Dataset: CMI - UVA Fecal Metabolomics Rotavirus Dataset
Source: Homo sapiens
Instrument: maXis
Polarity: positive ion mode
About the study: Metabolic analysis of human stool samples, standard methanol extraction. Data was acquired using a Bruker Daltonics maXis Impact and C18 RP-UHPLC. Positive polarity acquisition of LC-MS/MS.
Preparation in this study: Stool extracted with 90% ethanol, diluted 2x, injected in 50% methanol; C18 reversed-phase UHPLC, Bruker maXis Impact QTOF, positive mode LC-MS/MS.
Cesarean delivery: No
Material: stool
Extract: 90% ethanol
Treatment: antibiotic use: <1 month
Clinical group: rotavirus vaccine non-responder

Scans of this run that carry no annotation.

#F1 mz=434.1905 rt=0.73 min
{"mz": [84.0809,99.0882,107.9930,110.0987,112.1141,113.0693,127.0859,138.0582,142.0538,145.0554,151.0880,159.0593,169.1030,172.9393,185.0687,201.0698,212.1602,220.1160,221.9085,225.1693,235.0570,242.9955,247.0975,258.1392,267.1887,272.0211,272.1414,294.1988,308.1288,310.0095,355.0027,374.1718,392.1743,416.1838,431.3120,434.1939], "y": [3.6,2.4,3.0,2.3,3.8,3.3,12.9,2.6,2.1,2.2,2.9,3.2,7.8,2.2,2.0,8.5,2.4,3.6,2.1,3.1,3.5,2.0,2.1,2.0,4.2,2.1,2.6,2.9,2.3,2.1,3.0,2.2,2.5,4.5,2.3,100.0]}

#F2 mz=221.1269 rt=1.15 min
{"mz": [86.0962,90.9462,97.9699,98.9740,100.9314,104.0341,105.0102,112.9653,118.9464,118.9753,122.0084,122.0579,122.0981,135.9450,136.9533,140.0519,150.0930,150.9625,153.0327,154.9678,163.0243,166.9810,174.9924,177.0103,180.9327,183.0249,185.0957,191.9984,194.0772,199.0580,202.1474,211.0107,215.0214], "y": [10.8,4.3,4.7,4.8,4.9,4.1,2.7,2.7,4.5,2.2,4.3,100.0,11.7,3.4,6.3,4.9,3.3,4.3,2.5,5.8,3.4,2.9,4.3,4.0,3.8,3.4,5.5,3.8,5.2,3.2,3.8,4.9,4.0]}

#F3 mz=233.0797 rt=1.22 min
{"mz": [84.9586,86.9637,102.9460,102.9712,113.9593,115.0061,116.9958,117.0547,120.9833,125.9829,127.0810,128.9729,132.1072,136.9549,139.0033,143.9987,144.9572,145.0077,149.0137,151.0727,162.9717,165.0099,174.9873,176.9907,186.9750,188.9794,189.0483,190.9610,191.0277,193.0022,193.9581,203.0550,208.9774,209.0645,213.9561,233.0760], "y": [59.3,8.6,6.1,9.3,8.6,8.8,10.1,7.8,10.4,17.9,9.9,7.3,14.6,16.4,6.6,6.8,39.1,6.3,7.8,6.1,25.0,7.6,21.0,14.9,6.3,7.8,12.6,7.6,6.8,9.6,6.6,12.9,6.8,10.4,7.6,100.0]}

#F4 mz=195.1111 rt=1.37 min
{"mz": [84.9583,90.9107,108.0666,113.9927,124.1114,128.9087,130.0826,131.0029,135.0442,135.9776,141.1013,149.0149,165.0653,167.0216,170.9451,179.1090,195.1131], "y": [18.1,2.0,4.6,4.9,7.2,2.7,3.1,9.2,8.0,3.1,6.5,3.6,3.4,4.2,3.5,3.6,100.0]}

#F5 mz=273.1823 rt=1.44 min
{"mz": [86.0939,99.1002,100.0771,111.0763,114.0923,117.0569,120.9163,128.0753,128.1094,129.0741,138.0505,139.0358,140.0698,145.1304,159.9363,173.1313,178.1292,183.0305,192.0520,192.0676,197.1304,200.9914,201.1431,209.1149,211.1781,220.0474,221.0339,233.0739,238.9204,239.1031,246.9851,252.9550,255.1371,255.1717,256.1746,273.1825], "y": [7.6,6.8,4.4,4.2,7.8,3.9,4.8,4.8,11.6,4.2,4.6,5.1,11.9,4.7,4.0,12.4,10.0,6.7,6.2,4.4,4.1,5.5,4.4,4.0,4.5,4.1,4.9,4.1,4.1,4.2,6.2,4.6,4.7,21.5,7.3,100.0]}

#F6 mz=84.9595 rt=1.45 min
{"mz": [75.3585,84.9595], "y": [12.2,100.0]}

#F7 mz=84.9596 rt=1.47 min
{"mz": [84.0810,84.9596,85.0821], "y": [11.0,100.0,10.7]}

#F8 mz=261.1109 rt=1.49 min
{"mz": [84.9579,85.1004,97.9704,100.9926,109.0956,111.0466,114.9728,120.0826,123.9953,128.9907,135.0804,147.1166,156.0595,156.9803,157.0158,158.9752,161.0078,164.0012,174.1483,182.9664,182.9832,183.0175,184.0912,184.9870,192.1167,196.1303,201.1886,214.1457,216.1221,218.9938,239.0193,239.0415,242.1385,243.1190,253.0603,261.1118], "y": [12.5,14.7,14.7,24.1,14.7,12.1,9.8,16.2,12.8,9.1,23.0,10.6,9.1,15.8,13.2,16.2,12.8,13.2,9.8,15.5,25.3,18.1,15.5,10.6,11.3,12.1,13.2,11.3,12.5,11.3,14.0,14.7,39.6,11.3,9.4,100.0]}

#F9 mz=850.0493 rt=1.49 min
{"mz": [167.9372,180.9732,185.9490,212.9159,213.9113,214.9622,227.9269,228.9163,233.9767,236.9597,245.9380,246.9206,247.9281,248.9082,297.9351,299.9292,317.9417,319.9361,328.9664,334.0193,362.9400,391.9368,457.9658,516.3564,527.8245,543.9677,635.9552,655.9832,675.9828,693.9874,695.9756,709.4203,807.9973,809.0143,810.0075,850.0428], "y": [8.6,5.5,10.4,4.5,4.5,5.6,10.7,9.1,4.8,8.6,16.5,8.2,4.0,11.0,10.9,6.2,10.0,5.7,4.2,4.7,4.7,5.7,4.0,5.8,4.2,6.4,6.3,7.7,17.7,5.5,4.9,4.7,100.0,22.3,5.5,6.9]}

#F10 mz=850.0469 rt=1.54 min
{"mz": [132.0265,191.9502,203.9657,227.9198,235.9721,245.9376,248.9000,248.9216,250.9226,255.9241,266.0635,269.9398,290.0069,299.9280,301.0077,317.9433,339.9423,400.9335,421.9920,431.9452,432.9593,456.9484,471.9700,500.1251,536.9261,563.9656,629.7918,635.9685,646.9899,655.9913,675.9775,790.9788,807.9998,809.0000,810.0153,850.0379], "y": [3.5,2.7,2.7,3.4,2.4,12.9,2.9,4.7,2.8,2.4,2.4,3.2,2.6,5.3,3.5,4.4,3.5,2.7,2.6,4.7,2.5,2.7,3.2,2.8,3.0,3.3,2.4,5.1,3.5,3.7,17.1,2.5,100.0,17.8,2.9,8.7]}

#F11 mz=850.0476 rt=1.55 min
{"mz": [139.9941,164.9569,180.9742,185.9454,196.9434,212.9146,225.9272,227.9271,229.9203,232.9291,243.9411,246.9180,248.9136,271.9305,287.8963,319.9300,321.9354,352.8664,360.9512,382.0051,416.0016,464.9822,543.9525,563.9751,627.9772,635.9755,655.9829,675.9836,688.1860,736.9997,790.9796,807.9144,808.0018,808.1834,809.0029,850.0491], "y": [4.1,3.1,3.4,3.2,4.7,4.3,5.1,4.4,3.0,2.9,9.6,3.8,4.5,3.8,3.5,2.9,3.0,3.0,3.4,3.8,2.9,2.9,5.2,4.2,5.3,6.4,5.2,15.8,3.0,3.1,3.6,6.5,100.0,3.4,11.4,11.3]}

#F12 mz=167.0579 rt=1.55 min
{"mz": [84.9601,88.9540,92.9503,100.9895,103.0519,110.0369,111.0454,115.0345,120.0811,120.9765,125.9867,130.9596,134.9427,143.0378,143.9982,144.9960,145.0199,148.9793,154.9889,167.0570], "y": [65.9,7.2,6.7,9.1,8.1,34.8,13.6,13.8,39.7,5.4,4.7,7.9,7.9,10.1,6.2,8.1,15.6,5.7,5.9,100.0]}

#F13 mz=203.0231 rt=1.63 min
{"mz": [84.9592,85.0297,97.9692,100.9347,102.9734,105.0321,112.0272,113.9660,114.9345,116.0514,118.9435,121.0368,126.0596,129.0237,136.9535,138.0666,141.0289,141.9610,145.0178,146.0428,147.0299,157.0248,158.0143,159.9702,162.1807,163.0300,164.9955,167.0207,174.8897,179.0114,181.9500,182.9867,183.9520,187.1037,193.9861,203.0237], "y": [100.0,12.6,67.1,12.6,12.6,40.1,13.0,46.6,15.2,9.4,47.3,14.1,11.6,39.7,14.1,12.3,9.4,33.6,15.2,11.9,12.6,13.4,11.6,74.7,10.8,28.5,9.4,15.5,9.4,18.4,16.6,10.5,9.7,15.2,10.1,12.6]}

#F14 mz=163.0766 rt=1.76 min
{"mz": [77.0371,83.0121,84.0793,84.9591,98.9885,99.9563,100.9698,100.9941,101.9937,102.9717,105.0323,106.0367,109.0308,114.9500,120.0771,132.9631,135.0661,140.0251,143.9641,144.0009,145.0322,145.0855,154.9626,163.0764], "y": [9.2,14.4,13.0,92.1,12.3,15.8,8.9,15.8,14.0,18.2,93.2,11.0,14.7,10.6,7.2,11.0,12.7,15.1,12.0,11.0,10.6,9.9,13.7,100.0]}

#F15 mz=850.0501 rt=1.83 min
{"mz": [155.9854,175.9865,205.9644,227.9322,228.9164,232.9285,233.9807,241.9502,242.9001,243.9406,245.9322,247.9344,248.9124,254.9668,266.9359,299.9305,319.9328,320.9219,330.8827,331.8356,344.2655,383.8220,401.0417,411.9461,412.8608,469.9446,501.0057,570.3654,664.7994,675.9866,682.9309,716.0966,807.6322,807.9996,809.0161,850.0377], "y": [5.1,4.7,6.0,11.2,5.0,4.2,5.3,5.7,4.1,6.8,12.7,6.9,6.9,4.0,4.3,6.8,12.3,5.5,4.1,4.6,4.5,5.1,5.2,6.8,4.1,4.5,5.2,5.0,4.3,12.7,4.8,6.3,4.2,100.0,8.6,16.4]}

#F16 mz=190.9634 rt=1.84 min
{"mz": [84.9587,85.0035,85.0643,90.9500,95.0510,100.9700,102.9721,105.0321,111.0104,116.9665,118.9766,119.0006,125.9934,128.9542,131.0630,133.0996,135.9541,136.9544,137.9719,143.1078,143.9969,144.9583,144.9870,146.9774,147.0320,161.0637,162.9667,163.0285,163.1827,164.9848,165.0050,174.9946,180.9969,181.0364,183.0171], "y": [100.0,3.9,12.1,12.4,10.5,6.5,14.7,7.5,6.9,10.5,9.1,13.1,13.1,20.3,12.4,9.5,10.8,9.1,12.7,11.1,49.0,7.2,7.8,9.5,17.3,10.8,11.1,19.9,12.7,31.4,25.5,14.4,7.5,5.2,10.8]}

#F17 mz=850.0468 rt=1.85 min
{"mz": [101.9907,147.9503,149.9491,153.9878,166.9545,175.9894,179.9863,212.9180,225.9239,227.9290,234.9483,243.9408,245.9404,248.9150,254.9711,263.9444,265.9660,319.9338,333.9998,344.9415,366.0019,431.9568,456.0248,471.9645,475.0383,515.9857,631.2714,675.9720,694.0127,694.9943,807.8517,808.0014,809.0138,809.9886,813.1329,850.0560], "y": [3.5,4.9,7.4,5.1,8.4,9.1,4.1,4.3,3.5,11.2,4.4,4.5,6.3,8.5,4.5,3.6,3.6,3.9,4.1,5.8,4.4,4.5,4.4,5.3,4.2,4.5,4.0,7.3,13.0,4.3,4.2,100.0,7.9,4.2,3.7,13.7]}

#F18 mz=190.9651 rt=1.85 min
{"mz": [84.9601,87.0800,100.9922,102.9457,115.0747,119.0035,119.0509,125.9840,128.8891,128.9873,132.0782,132.9011,132.9594,135.1118,137.0596,143.9992,144.9562,145.0168,146.9954,148.9914,155.9790,162.0061,162.9609,163.0139,163.0484,164.9865,172.9897,176.1006,180.0249,180.9775,181.0414], "y": [100.0,9.2,7.4,7.1,7.4,11.0,6.9,6.7,5.5,5.7,7.8,4.8,6.4,7.8,11.3,5.5,2.5,7.8,29.2,7.8,6.2,7.4,11.7,6.9,9.9,44.1,6.7,8.5,9.7,6.7,8.7]}

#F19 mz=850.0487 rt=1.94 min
{"mz": [160.9715,182.9743,184.9641,185.9469,190.9960,204.0891,212.9110,224.9208,227.9268,228.9101,235.9875,245.9338,253.1632,291.9367,297.9571,299.9317,305.0845,308.9636,317.9395,319.9280,320.9142,359.9445,389.2827,425.5152,431.9287,543.9662,563.9710,564.9631,575.4445,624.8508,675.9872,693.9849,695.9896,808.0023,808.9968,850.0495], "y": [3.5,4.3,4.0,8.3,4.4,4.9,7.1,4.3,10.9,11.6,4.3,13.0,4.6,3.9,4.0,3.8,3.8,4.2,5.0,6.3,4.4,6.0,7.1,3.6,3.6,4.9,8.9,3.9,4.9,3.9,8.0,3.6,4.1,100.0,26.3,12.6]}

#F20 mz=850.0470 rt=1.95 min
{"mz": [128.9623,166.0234,167.9380,183.9567,212.9146,215.9733,227.9302,228.9133,236.9616,245.9398,250.9128,254.9873,288.9978,295.9541,297.9925,298.9166,319.9339,339.9082,359.9450,368.9809,431.9511,451.9425,523.9595,541.9708,543.9750,601.6406,635.9854,655.9898,675.9655,693.9948,695.9846,704.9564,808.0007,808.9522,809.0069,850.0475], "y": [3.0,4.1,3.8,3.8,2.7,2.6,2.6,4.6,2.7,5.5,3.8,2.6,2.9,3.2,2.7,3.0,5.3,3.0,2.9,2.6,2.7,3.1,4.2,2.6,4.1,3.8,3.0,6.0,5.9,2.7,4.2,2.8,100.0,2.9,23.5,10.1]}

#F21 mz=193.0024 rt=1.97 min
{"mz": [84.9583,100.9906,114.0508,114.9550,119.0045,125.0588,128.9921,134.0981,134.9822,135.0476,136.9516,144.9636,145.9591,146.9996,147.9973,148.0204,149.0652,152.1038,164.9667,165.0076,165.9856,171.0147,184.0031,184.0372], "y": [100.0,5.6,10.1,9.6,11.6,13.1,23.7,15.7,18.7,28.3,32.3,15.1,13.6,24.2,16.2,15.1,20.2,23.2,18.2,36.4,12.1,20.2,19.7,23.7]}

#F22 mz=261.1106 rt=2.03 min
{"mz": [84.0793,84.9596,86.0967,97.9705,102.0479,108.0836,121.0259,126.1021,127.0621,141.9569,149.0988,155.0721,156.0115,158.9983,160.0961,160.9872,164.9100,172.9912,179.0220,191.0275,195.1137,204.9552,209.0024,211.0170,214.1448,216.1273,223.0337,237.9422,240.9339,241.9243,242.1367,244.9959], "y": [7.6,16.2,7.2,8.6,5.0,6.7,7.9,5.0,6.4,17.2,8.6,7.4,5.3,10.5,7.6,8.6,5.7,7.6,7.2,10.7,6.7,9.1,5.3,7.2,100.0,6.2,6.2,6.7,6.9,13.1,20.3,3.6]}

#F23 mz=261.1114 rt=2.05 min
{"mz": [84.0790,86.0977,115.0782,121.0332,127.0720,128.0634,132.1035,140.0596,140.0828,145.0732,153.9362,154.1174,159.9705,162.9724,165.0349,167.1019,168.1421,168.9254,188.0903,188.9809,189.1232,196.1393,199.0133,201.0123,209.0676,210.1093,211.0152,214.1442,215.1541,215.9109,217.9889,219.0124,225.0941,225.1647,249.9067,261.1133], "y": [11.0,16.7,9.5,8.7,8.0,12.7,7.2,8.5,8.2,17.0,7.7,9.5,10.5,11.7,10.7,8.2,10.7,9.2,10.2,9.7,7.7,31.7,8.7,17.2,8.5,13.2,10.2,91.3,15.5,8.5,8.5,7.5,10.7,12.0,8.5,100.0]}

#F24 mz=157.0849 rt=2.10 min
{"mz": [83.0487,112.0711,112.9909,114.9867,115.9670,135.0313,139.0767,147.0295,148.9886,152.9510,154.9626,157.0859], "y": [20.6,7.7,17.2,17.2,9.9,5.2,17.6,15.9,13.3,10.7,11.2,100.0]}

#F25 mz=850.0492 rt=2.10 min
{"mz": [163.0617,184.0359,205.9257,210.9252,227.9305,233.0929,245.9412,248.9156,256.9654,299.9196,309.0983,318.9176,319.9420,342.8977,356.8361,357.9518,359.9195,371.9835,388.9930,405.9084,411.9314,422.9317,454.9316,515.9548,529.9746,543.9634,552.0088,563.9562,564.9563,575.9179,655.9820,682.4792,717.6925,808.0035,809.0181,850.0480], "y": [4.2,4.6,4.7,4.3,11.5,4.1,8.4,8.9,4.1,3.3,3.3,3.8,4.8,5.3,6.5,4.6,3.3,3.5,6.9,3.6,3.7,3.8,4.4,4.0,4.0,3.5,3.3,8.4,4.7,3.7,5.6,3.5,4.0,100.0,27.0,5.6]}

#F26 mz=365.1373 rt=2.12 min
{"mz": [100.9887,122.0607,164.9837,213.8425,220.1310,233.0795,339.2153,347.0370,347.1591,365.1342], "y": [8.4,15.3,17.2,14.9,11.5,10.0,6.1,19.9,6.9,100.0]}

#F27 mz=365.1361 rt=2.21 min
{"mz": [138.0613,143.0412,146.0115,161.0497,199.0078,200.0645,209.1212,214.9159,215.9314,217.0647,233.0830,234.9576,252.0207,263.0788,266.9073,269.9751,279.8689,288.1042,306.9678,314.9833,318.9071,321.2255,340.2384,357.2169,365.1346], "y": [11.1,7.4,11.1,10.5,10.5,12.1,10.5,9.9,5.0,12.7,10.5,6.2,12.7,7.4,10.5,12.7,4.6,7.1,9.9,12.7,7.4,10.5,15.2,10.8,100.0]}

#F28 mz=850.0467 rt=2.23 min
{"mz": [153.0018,178.9558,186.0787,193.9767,216.9548,227.9294,231.9065,233.0812,233.9811,236.9572,245.9407,246.9211,249.8996,283.9655,339.9494,350.9303,368.9781,411.9501,414.7051,422.3414,460.9998,462.0143,563.9610,563.9850,564.9641,605.9933,627.9769,646.5276,675.9864,676.9921,679.3778,686.2827,694.0108,808.0040,809.0052,850.0535], "y": [3.8,4.0,3.7,4.0,7.0,8.4,3.8,6.5,3.8,3.8,5.8,4.6,5.0,3.6,5.0,4.3,4.1,4.4,4.3,4.3,5.1,5.9,4.7,4.9,7.1,3.5,3.7,7.0,15.1,7.1,4.1,3.6,3.7,100.0,15.6,8.2]}

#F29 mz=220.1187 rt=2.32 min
{"mz": [82.9815,84.9593,90.0546,95.0484,98.0215,100.9921,103.0762,104.9858,105.0324,111.9667,113.9609,114.9819,116.0353,118.9468,124.0723,128.9450,133.0193,136.9375,142.0858,165.0135,165.0970,175.9682,176.9728,176.9885,184.0994,184.9270,191.0709,192.1280,193.0728,202.1098,211.0287,213.0059,216.9613,220.1170], "y": [10.0,30.9,100.0,14.1,11.9,15.6,10.9,10.0,21.9,9.4,9.4,11.2,26.6,26.2,15.0,6.9,10.0,15.9,8.8,9.7,12.5,4.1,10.9,15.3,29.1,14.1,11.6,11.6,12.2,33.7,9.7,4.7,7.5,78.4]}

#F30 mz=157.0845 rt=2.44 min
{"mz": [95.9740,97.0647,99.0502,99.0800,111.0847,113.9631,114.9842,116.9740,129.9814,130.0689,134.0194,137.9094,139.1113,143.0391,151.0233,157.0855], "y": [8.6,9.3,10.0,4.8,4.3,7.4,6.7,10.0,6.2,9.8,12.4,6.0,4.5,6.7,6.5,100.0]}

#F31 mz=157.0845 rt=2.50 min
{"mz": [77.0035,84.0119,85.0626,93.0417,95.0904,99.0803,111.0184,111.0797,113.9623,115.0556,116.0388,120.0888,125.0004,130.0680,131.0680,132.0824,135.9493,139.0549,149.0480,150.1166,157.0849], "y": [3.2,1.8,4.1,3.7,5.8,4.2,6.1,3.7,2.5,8.8,5.7,4.7,2.5,8.5,4.4,11.2,4.2,3.7,4.3,3.6,100.0]}

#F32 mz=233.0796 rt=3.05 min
{"mz": [84.9539,91.0470,94.0783,105.0310,121.0934,123.0438,137.0943,139.0363,140.0034,140.0426,140.1092,146.0593,147.1072,159.1176,161.0474,161.1048,165.0689,165.0919,171.0688,175.1104,180.0947,183.0943,185.0164,186.1146,187.1208,188.0682,188.1278,189.1426,190.0745,200.0583,203.0565,203.1311,211.0910,216.1801,217.1189,233.0820], "y": [7.4,7.9,8.3,11.3,7.7,6.8,14.2,8.1,6.5,9.3,6.8,8.6,16.2,7.4,7.7,8.3,8.8,9.0,12.6,7.0,11.7,9.5,6.3,10.2,6.5,8.8,8.6,8.1,14.4,11.3,8.1,9.9,8.6,7.0,6.8,100.0]}

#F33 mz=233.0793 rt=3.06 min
{"mz": [98.0986,107.0454,115.0545,118.0680,121.0890,123.0783,125.0963,131.0900,133.0634,135.0812,136.0735,137.1298,139.1085,141.1144,141.9353,151.0420,153.0963,156.0367,163.0676,163.1183,167.0416,172.0979,173.0653,173.1232,174.9224,178.0781,187.0849,192.0923,193.0397,198.0571,200.1532,206.0760,211.1221,211.1702,214.0887,233.0807], "y": [12.3,11.3,8.4,11.7,9.1,21.7,10.7,18.1,12.9,7.4,11.3,20.7,10.4,10.4,8.1,9.7,12.3,10.0,25.9,13.6,12.3,8.4,10.4,9.4,12.9,11.7,12.9,18.1,12.3,7.4,8.1,11.0,10.4,15.5,13.9,100.0]}

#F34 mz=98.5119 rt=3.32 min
{"mz": [77.9993,82.0659,86.9885,96.0096,97.0094], "y": [100.0,73.5,67.3,49.0,100.0]}

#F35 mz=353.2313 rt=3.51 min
{"mz": [81.0685,85.0630,97.0260,105.0351,109.1030,121.1036,131.0851,133.0986,135.1219,139.0591,145.1025,149.1305,152.1529,153.0901,155.0870,157.1004,160.9894,163.0777,175.1483,177.0506,183.1185,199.1480,207.1364,209.1198,213.1584,233.0950,238.0741,239.1437,271.2320,293.1694,318.1895,319.2431,351.1847,351.2176,351.2766,353.2330], "y": [4.4,6.0,5.0,9.1,5.4,7.8,9.3,6.1,5.6,4.2,9.7,6.1,5.0,5.7,5.2,9.2,5.8,5.3,5.5,4.7,6.0,8.0,10.4,4.4,6.0,4.3,4.5,4.6,5.4,4.6,4.5,5.4,4.9,9.1,5.2,100.0]}

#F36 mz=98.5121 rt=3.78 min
{"mz": [77.0023,77.9994,87.0050,88.0075,95.0119,96.0084], "y": [36.4,100.0,36.4,30.0,37.3,95.5]}

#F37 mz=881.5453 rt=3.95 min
{"mz": [119.0856,133.0999,135.1184,145.1019,147.1180,157.1015,159.1169,171.1170,173.1308,185.1330,199.1505,213.1660,215.1794,227.1460,245.1534,247.1677,254.2070,255.2096,259.1682,261.1865,319.2457,337.2546,355.2648,356.2688,357.2792,358.2792,373.2752,374.2799,375.2885,381.3181,391.2862,392.2909,399.3320,765.5631,783.5784,784.5816], "y": [2.8,2.7,2.4,3.6,4.4,2.3,3.9,2.4,2.7,2.2,3.0,5.8,3.6,2.3,5.0,3.5,2.3,2.9,3.4,3.4,4.1,5.0,100.0,30.2,8.7,2.9,84.8,20.4,3.0,2.2,10.4,3.9,3.2,2.2,3.2,3.1]}

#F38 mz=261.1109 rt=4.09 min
{"mz": [89.0218,95.0854,100.0444,107.0865,108.0576,116.0627,121.0666,124.0753,128.0626,133.1025,135.0758,139.0733,142.0914,145.0870,146.0404,146.9992,153.0213,157.0771,171.0169,189.0020,201.1527,203.0612,205.0396,209.9890,214.2096,219.1188,237.1312,240.8560,244.1491,257.1688,261.1133], "y": [18.8,3.1,3.5,4.7,2.1,5.0,9.2,4.1,3.2,3.8,2.5,2.3,2.4,9.8,4.3,2.8,2.5,2.5,3.5,2.2,3.0,2.4,2.9,2.2,1.6,4.9,4.5,3.1,2.3,2.0,100.0]}

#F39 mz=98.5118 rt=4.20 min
{"mz": [77.9994,87.0051,96.0103,97.0100], "y": [22.0,57.0,100.0,40.0]}

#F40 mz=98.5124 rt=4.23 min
{"mz": [77.9972,87.0035], "y": [100.0,79.2]}
